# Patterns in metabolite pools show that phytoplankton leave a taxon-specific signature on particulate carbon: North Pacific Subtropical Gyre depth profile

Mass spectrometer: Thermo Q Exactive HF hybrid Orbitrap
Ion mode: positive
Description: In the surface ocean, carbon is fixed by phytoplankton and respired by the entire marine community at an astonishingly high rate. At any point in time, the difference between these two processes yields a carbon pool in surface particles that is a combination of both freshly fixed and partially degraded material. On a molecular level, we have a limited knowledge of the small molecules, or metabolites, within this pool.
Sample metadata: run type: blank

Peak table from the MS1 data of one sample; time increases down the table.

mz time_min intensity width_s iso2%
601.248 6.41 4.9e4 11 -
111.021 6.42 3.8e5 1 -
534.292 6.42 6.9e4 11 -
468.678 6.42 5.2e4 14 -
511.216 6.42 4.8e4 11 -
476.162 6.43 6.0e4 14 -
652.355 6.44 9.3e4 11 -
629.279 6.44 8.5e4 13 -
111.021 6.45 4.6e5 6 -
468.176 6.46 1.1e5 14 -
396.155 6.46 4.6e4 12 -
767.371 6.47 1.5e5 10 -
403.162 6.47 1.3e5 7 -
749.360 6.47 1.2e5 10 -
827.392 6.47 6.7e4 9 -
433.173 6.47 5.8e4 8 -
738.391 6.48 5.0e4 10 -
200.991 6.48 4.8e4 7 -
809.382 6.50 5.9e4 10 -
156.991 6.51 2.5e5 3 -
303.884 6.51 1.0e5 2 -
170.469 6.51 7.5e4 4 -
740.408 6.51 6.3e4 9 -
411.149 6.51 5.7e4 9 -
287.397 6.51 4.8e4 3 -
800.429 6.51 2.7e5 9 12
775.337 6.51 1.8e5 8 -
772.397 6.51 1.6e5 8 -
784.397 6.51 1.4e5 10 -
755.371 6.51 1.2e5 8 -
798.413 6.51 1.1e5 10 -
789.353 6.51 1.1e5 11 -
397.163 6.51 1.0e5 6 -
735.345 6.51 7.7e4 10 -
849.375 6.51 7.1e4 11 -
717.332 6.51 5.8e4 10 -
405.148 6.51 5.1e4 7 -
403.664 6.51 4.7e4 10 -
701.300 6.52 1.5e5 10 -
737.360 6.52 1.1e5 8 -
131.035 6.52 6.8e4 17 -
770.382 6.52 6.5e4 10 -
751.339 6.52 6.2e4 9 -
795.366 6.52 5.1e4 7 -
761.322 6.52 4.9e4 8 -
777.353 6.53 3.8e5 8 10
304.118 6.53 2.7e5 3 -
102.533 6.53 1.4e5 465 -
312.104 6.53 1.4e5 2 -
157.029 6.53 1.0e5 118 -
527.207 6.53 1.0e5 7 -
630.334 6.53 5.3e4 2 -
111.021 6.54 5.5e5 11 -
773.400 6.54 6.6e4 8 -
702.304 6.54 5.5e4 9 -
680.322 6.54 5.1e4 9 -
363.181 6.55 8.6e4 3 -
359.136 6.55 8.7e4 7 -
661.307 6.56 8.7e4 11 -
819.364 6.56 4.8e4 18 -
491.197 6.57 2.2e5 7 -
156.991 6.57 1.9e5 3 -
679.318 6.57 1.5e5 9 -
696.345 6.57 1.3e5 9 -
450.234 6.57 7.3e4 4 -
499.183 6.57 1.0e5 8 -
367.122 6.57 4.6e4 7 -
136.062 6.58 2.7e5 1 -
141.047 6.58 1.7e5 1 -
127.039 6.58 1.3e5 1 -
164.107 6.58 5.8e4 11 -
445.173 6.64 8.7e4 12 -
868.419 6.64 6.2e4 17 -
170.470 6.64 4.8e4 6 -
156.991 6.66 2.5e5 13 -
104.031 6.66 2.2e5 489 -
578.318 6.66 5.5e4 7 -
561.253 6.67 1.1e5 2 -
556.297 6.67 4.2e5 2 -
851.392 6.67 9.2e4 16 -
539.271 6.67 6.7e4 2 -
696.381 6.67 5.5e4 11 -
109.524 6.67 5.0e4 4 -
673.306 6.68 5.9e4 19 -
569.218 6.68 5.3e4 11 -
833.381 6.69 6.8e4 19 -
209.202 6.69 6.0e4 37 -
216.096 6.69 4.9e4 9 -
111.021 6.69 2.9e5 1 -
374.160 6.70 4.7e4 10 -
731.347 6.70 2.1e5 10 10
533.208 6.70 1.0e5 13 -
745.328 6.70 6.0e4 14 -
780.366 6.70 4.6e4 17 -
754.423 6.71 2.2e5 10 11
709.365 6.71 6.7e4 9 -
729.332 6.74 1.3e5 10 -
752.407 6.74 1.3e5 10 -
691.355 6.74 6.7e4 9 -
763.339 6.74 5.8e4 14 -
